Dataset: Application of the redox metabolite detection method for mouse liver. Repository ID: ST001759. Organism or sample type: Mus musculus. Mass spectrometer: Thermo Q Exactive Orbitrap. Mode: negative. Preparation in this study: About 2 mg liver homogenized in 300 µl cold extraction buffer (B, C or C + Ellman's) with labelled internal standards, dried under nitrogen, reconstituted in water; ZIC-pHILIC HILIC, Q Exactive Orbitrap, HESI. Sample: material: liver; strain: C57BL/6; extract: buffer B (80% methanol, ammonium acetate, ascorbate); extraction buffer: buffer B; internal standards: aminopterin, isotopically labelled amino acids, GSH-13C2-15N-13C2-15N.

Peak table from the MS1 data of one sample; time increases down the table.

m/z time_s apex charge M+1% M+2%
305.249 200 1.9e4 - - -
163.077 200 1.8e4 - - -
170.082 200 1.8e4 - - -
124.991 202 8.3e4 - - -
194.906 202 3.6e4 - - -
119.035 202 3.1e4 - - -
74.025 202 2.6e4 - - -
330.047 202 2.5e4 - - -
167.038 202 2.4e4 - - -
149.995 203 4.1e4 - - -
139.077 203 3.8e4 - - -
191.020 203 3.6e4 - - -
163.908 203 3.0e4 - - -
180.034 203 2.7e4 - - -
125.900 203 2.6e4 - - -
112.004 203 2.1e4 - - -
167.058 203 1.9e4 - - -
188.020 205 1.1e5 - - -
212.020 205 1.0e5 - - -
114.936 205 8.1e4 - - -
154.943 205 7.7e4 - - -
248.079 205 6.2e4 - - -
394.966 205 5.1e4 - - -
373.042 205 4.8e4 - - -
151.051 205 4.5e4 - - -
199.098 205 4.1e4 - - -
193.036 205 4.0e4 - - -
220.887 205 3.2e4 - - -
140.035 205 3.0e4 - - -
105.056 205 2.7e4 - - -
141.056 205 2.4e4 - - -
258.062 205 2.3e4 - - -
303.233 205 2.2e4 - - -
316.068 205 2.0e4 - - -
236.979 206 2.0e4 - - -
412.081 206 2.0e4 - - -
162.093 206 1.9e4 - - -
425.103 207 2.0e4 - - -
137.036 208 9.0e4 - - -
220.046 208 4.0e4 - - -
138.056 208 2.9e4 - - -
179.994 208 2.3e4 - - -
233.191 208 2.1e4 - - -
160.950 209 3.0e4 - - -
113.036 209 3.0e4 - - -
199.997 209 2.5e4 - - -
159.103 209 2.5e4 - - -
155.994 209 2.1e4 - - -
197.097 209 2.1e4 - - -
233.030 209 2.1e4 - - -
182.931 209 2.1e4 - - -
153.031 209 1.8e4 - - -
125.097 209 1.8e4 - - -
142.051 211 7.3e4 - - -
149.061 211 2.7e4 - - -
271.046 211 2.7e4 - - -
165.997 211 2.3e4 - - -
247.170 211 1.8e4 - - -
184.999 212 1.0e5 - - -
229.058 212 3.1e4 - - -
221.182 212 2.5e4 - - -
125.900 212 2.5e4 - - -
212.056 212 2.4e4 - - -
251.104 212 2.3e4 - - -
894.592 212 2.1e4 - - -
169.000 212 1.9e4 - - -
345.047 212 1.8e4 - - -
232.925 214 4.2e4 - - -
161.009 214 1.3e5 - - -
99.009 214 1.0e5 - - -
335.135 214 4.5e4 - - -
194.940 214 1.9e4 - - -
112.999 214 1.8e4 - - -
185.017 215 1.2e5 - - -
197.032 215 1.9e4 - - -
251.165 215 1.8e4 - - -
280.207 215 1.8e4 - - -
93.018 217 2.7e4 - - -
135.057 217 2.5e4 - - -
185.036 217 2.2e4 - - -
156.943 217 2.0e4 - - -
96.977 218 1.1e5 - - -
116.935 218 4.5e4 - - -
182.046 218 4.2e4 - - -
277.145 218 3.2e4 - - -
764.528 218 3.0e4 - - -
371.026 218 2.7e4 - - -
184.943 218 2.6e4 - - -
80.012 218 2.3e4 - - -
213.150 218 2.3e4 - - -
123.045 218 2.3e4 - - -
284.934 218 2.3e4 - - -
125.097 218 2.2e4 - - -
246.984 218 2.2e4 - - -
250.057 218 2.1e4 - - -
114.056 218 1.9e4 - - -
221.155 218 1.8e4 - - -
763.517 218 1.8e4 - - -
145.051 220 9.8e4 - - -
123.056 220 6.5e4 - - -
96.993 220 3.6e4 - - -
125.996 220 3.2e4 - - -
490.412 220 2.7e4 - - -
170.082 220 2.4e4 - - -
132.930 220 1.9e4 - - -
295.207 220 1.9e4 - - -
273.942 220 1.8e4 - - -
181.087 220 1.8e4 - - -
224.083 221 5.3e4 - - -
125.991 221 4.0e4 - - -
153.067 221 3.9e4 - - -
178.996 221 3.1e4 - - -
848.605 221 2.4e4 - - -
199.134 221 2.3e4 - - -
411.124 221 2.3e4 - - -
184.980 221 2.2e4 - - -
211.134 221 2.1e4 - - -
94.984 221 2.0e4 - - -
185.020 223 7.2e4 - - -
93.019 223 4.7e4 - - -
111.045 223 3.5e4 - - -
151.051 223 2.6e4 - - -
173.118 223 2.4e4 - - -
215.020 223 2.0e4 - - -
154.015 224 2.9e4 - - -
188.017 224 2.7e4 - - -
197.155 224 2.6e4 - - -
312.956 224 2.3e4 - - -
220.047 226 5.2e4 - - -
363.573 226 5.0e4 - - -
257.982 226 3.6e4 - - -
194.940 226 2.3e4 - - -
268.236 226 2.3e4 - - -
235.134 226 1.9e4 - - -
212.002 227 9.0e4 - - -
145.014 227 4.5e4 - - -
454.318 227 2.7e4 1 35 -
93.019 227 2.6e4 - - -
139.976 227 2.2e4 - - -
77.970 227 1.9e4 - - -
127.004 229 8.9e4 - - -
255.089 229 3.9e4 - - -
125.061 229 2.8e4 - - -
234.158 229 2.7e4 - - -
112.004 229 2.6e4 - - -
130.087 229 2.4e4 - - -
133.066 229 2.1e4 - - -
871.596 229 2.0e4 - - -
763.516 229 1.9e4 - - -
144.030 230 4.8e4 - - -
98.001 230 2.1e4 - - -
116.072 230 2.1e4 - - -
212.075 230 1.9e4 - - -
123.020 230 1.8e4 - - -
96.977 232 1.1e5 - - -
273.025 232 3.3e4 - - -
144.976 232 3.0e4 - - -
182.989 232 2.6e4 - - -
252.073 232 2.5e4 - - -
251.067 232 2.4e4 - - -
116.035 232 2.0e4 - - -
182.931 232 1.8e4 - - -
114.936 233 8.4e4 - - -
394.966 233 6.9e4 - - -
728.156 233 3.4e4 - - -
163.077 233 3.2e4 - - -
269.212 233 2.9e4 1 12 -
395.390 233 2.6e4 - - -
267.144 233 2.5e4 - - -
105.989 233 2.4e4 - - -
422.094 233 2.3e4 - - -
885.555 233 2.2e4 - - -
262.153 233 2.0e4 - - -
275.169 233 1.9e4 - - -
292.192 233 1.9e4 - - -
188.093 235 7.8e4 - - -
160.025 235 4.3e4 - - -
200.020 235 3.9e4 - - -
104.043 235 2.9e4 - - -
153.992 235 2.3e4 - - -
164.981 235 2.2e4 - - -
145.087 235 2.2e4 - - -
125.036 235 2.1e4 - - -
165.997 235 1.9e4 - - -
232.925 236 4.7e4 - - -
313.165 236 2.9e4 - - -
159.030 236 2.3e4 - - -
342.568 236 2.2e4 - - -
239.129 236 1.8e4 - - -
277.218 238 2.0e4 - - -
331.031 238 1.9e4 - - -
871.595 238 1.9e4 - - -
187.109 239 3.2e4 - - -
217.119 239 3.1e4 - - -
462.192 239 2.4e4 - - -
297.280 239 1.9e4 - - -
235.134 239 1.8e4 - - -
259.955 239 1.8e4 - - -
146.966 241 7.9e4 - - -
100.040 241 4.1e4 - - -
221.182 241 2.4e4 - - -
397.227 241 2.3e4 - - -
97.030 241 2.0e4 - - -
251.165 241 1.9e4 - - -
344.036 241 1.9e4 - - -
114.936 242 8.2e4 - - -
142.999 242 3.7e4 - - -
155.072 242 3.3e4 - - -
180.989 242 2.3e4 - - -
258.146 242 2.3e4 - - -
172.025 242 2.2e4 - - -
173.118 242 1.9e4 - - -
260.929 242 1.8e4 - - -
159.066 244 4.2e4 - - -
220.147 244 3.5e4 - - -
93.019 244 3.2e4 - - -
95.986 244 2.7e4 - - -
211.134 244 2.6e4 - - -
251.096 244 2.0e4 - - -
245.030 244 1.8e4 - - -
96.977 246 1.1e5 - - -
76.012 246 4.1e4 - - -
130.999 246 4.0e4 - - -
221.118 246 1.8e4 - - -
152.035 247 3.3e4 - - -
141.056 247 2.3e4 - - -
125.900 247 2.2e4 - - -
341.196 247 2.2e4 - - -
132.013 249 9.1e4 - - -
183.139 249 1.8e4 - - -
215.104 250 4.7e4 - - -
465.305 250 2.1e4 - - -
72.993 252 1.3e5 - - -
194.906 252 2.9e4 - - -
249.063 252 2.2e4 - - -
137.987 253 2.1e4 - - -
151.051 253 2.1e4 - - -
153.992 253 2.1e4 - - -
197.958 253 1.8e4 - - -
71.014 255 8.7e4 - - -
133.014 255 7.3e4 - - -
130.931 255 4.6e4 - - -
158.046 255 4.3e4 - - -
394.965 255 3.5e4 - - -
179.056 255 3.1e4 - - -
194.940 255 3.0e4 - - -
144.975 255 2.5e4 - - -
201.113 255 2.2e4 - - -
173.958 255 1.8e4 - - -
126.020 256 5.8e4 - - -
92.025 256 2.6e4 - - -
187.061 256 2.5e4 - - -
227.129 256 2.0e4 - - -
200.942 256 2.0e4 - - -
157.051 256 2.0e4 - - -
212.075 256 1.9e4 - - -
113.097 256 1.8e4 - - -
885.555 256 1.8e4 - - -
221.030 258 5.3e4 - - -
93.019 258 2.7e4 - - -
738.511 258 2.7e4 - - -
149.061 258 2.4e4 - - -
149.046 258 2.1e4 - - -
94.977 258 2.1e4 - - -
105.056 258 2.1e4 - - -
250.979 258 1.8e4 - - -
219.107 259 4.2e4 - - -
206.163 259 2.1e4 - - -
213.150 259 2.0e4 - - -
110.976 261 1.2e5 - - -
190.036 261 7.1e4 - - -
125.900 261 3.4e4 - - -
165.997 261 1.9e4 - - -
162.093 261 1.9e4 - - -
172.025 261 1.9e4 - - -
112.004 261 1.9e4 - - -
134.865 261 1.8e4 - - -
243.012 261 1.8e4 - - -
394.965 262 2.4e4 - - -
132.868 262 3.4e4 - - -
236.105 262 2.4e4 - - -
221.182 264 3.0e4 - - -
153.092 264 2.8e4 - - -
132.930 264 2.3e4 - - -
170.997 264 2.0e4 - - -
326.852 264 2.0e4 - - -
214.036 265 2.7e4 - - -
80.012 265 2.0e4 - - -
204.051 265 2.0e4 - - -
223.077 265 1.9e4 - - -
307.264 267 2.2e4 - - -
211.134 267 1.8e4 - - -
307.195 267 1.8e4 - - -
142.015 268 4.4e4 - - -
321.211 268 2.8e4 - - -
213.150 268 2.0e4 - - -
141.067 268 1.9e4 - - -
173.118 268 1.8e4 - - -
260.880 270 2.8e4 - - -
123.009 270 2.2e4 - - -
179.056 270 1.9e4 - - -
72.970 271 3.4e4 - - -
218.013 271 2.3e4 - - -
236.174 271 2.0e4 - - -
163.077 271 1.9e4 - - -
166.022 271 1.9e4 - - -
94.030 271 1.8e4 - - -
144.067 271 1.8e4 - - -
130.993 271 1.8e4 - - -
236.979 271 1.8e4 - - -
93.019 273 3.7e4 - - -
250.057 273 3.1e4 - - -
220.887 273 3.1e4 - - -
221.155 273 2.5e4 - - -
253.145 273 2.1e4 - - -
94.993 274 2.6e4 - - -
163.040 274 2.3e4 - - -
94.978 274 2.2e4 - - -
139.976 274 2.1e4 - - -
201.088 274 1.8e4 - - -
360.889 275 2.2e4 - - -
220.936 276 3.7e4 - - -
125.900 276 2.7e4 - - -
112.988 276 2.6e4 - - -
197.155 276 2.2e4 - - -
126.056 276 2.0e4 - - -
168.014 277 3.5e4 - - -
173.958 277 2.5e4 - - -
157.051 277 1.9e4 - - -
137.987 277 1.8e4 - - -
173.009 279 9.5e4 - - -
215.068 279 8.4e4 - - -
416.093 279 4.5e4 - - -
188.000 279 3.0e4 - - -
156.941 279 2.8e4 - - -
213.015 279 2.5e4 - - -
139.040 279 2.1e4 - - -
297.917 279 1.8e4 - - -
200.942 279 1.8e4 - - -
394.965 280 3.4e4 - - -
163.908 280 2.8e4 - - -
204.034 280 2.4e4 - - -
94.984 280 2.1e4 - - -
127.040 282 3.2e4 - - -
211.025 282 2.3e4 - - -
870.592 282 2.0e4 - - -
114.936 283 8.6e4 - - -
105.056 283 2.2e4 - - -
257.925 283 1.9e4 - - -
164.036 283 1.8e4 - - -
414.097 284 1.3e5 1 24 -
130.051 285 7.0e4 - - -
112.052 285 3.9e4 - - -
196.029 285 2.8e4 - - -
255.032 285 2.5e4 - - -
180.034 285 2.4e4 - - -
212.075 285 2.2e4 - - -
218.013 285 2.1e4 - - -
167.038 285 2.0e4 - - -
116.072 285 1.8e4 - - -
225.150 285 1.8e4 - - -
105.936 286 7.4e4 - - -
220.887 286 3.0e4 - - -
179.056 286 2.4e4 - - -
159.103 286 2.2e4 - - -
126.056 286 2.2e4 - - -
123.020 286 2.0e4 - - -
170.997 286 2.0e4 - - -
149.061 286 1.8e4 - - -
197.032 288 1.3e5 - - -
202.036 288 9.9e4 - - -
114.936 288 7.5e4 - - -
213.041 288 7.1e4 - - -
254.698 288 5.8e4 - - -
107.934 288 3.7e4 - - -
157.051 288 2.2e4 - - -
192.103 288 2.0e4 - - -
153.992 288 1.8e4 - - -
583.271 288 1.8e4 - - -
266.048 289 3.3e4 - - -
181.014 289 2.7e4 - - -
182.989 289 2.7e4 - - -
239.067 289 2.6e4 - - -
569.255 289 2.5e4 - - -
236.105 289 2.4e4 - - -
197.155 289 2.1e4 - - -
204.064 289 1.9e4 - - -
187.061 289 1.8e4 - - -
411.124 290 2.2e4 - - -
125.097 291 2.7e4 - - -
255.032 291 2.7e4 - - -
125.061 291 2.5e4 - - -
194.940 292 2.5e4 - - -
133.066 292 2.2e4 - - -
173.958 292 2.2e4 - - -
77.970 292 2.1e4 - - -
94.030 292 1.9e4 - - -
112.999 292 1.8e4 - - -
408.142 293 8.5e4 - - -
279.039 294 1.1e5 1 12 34
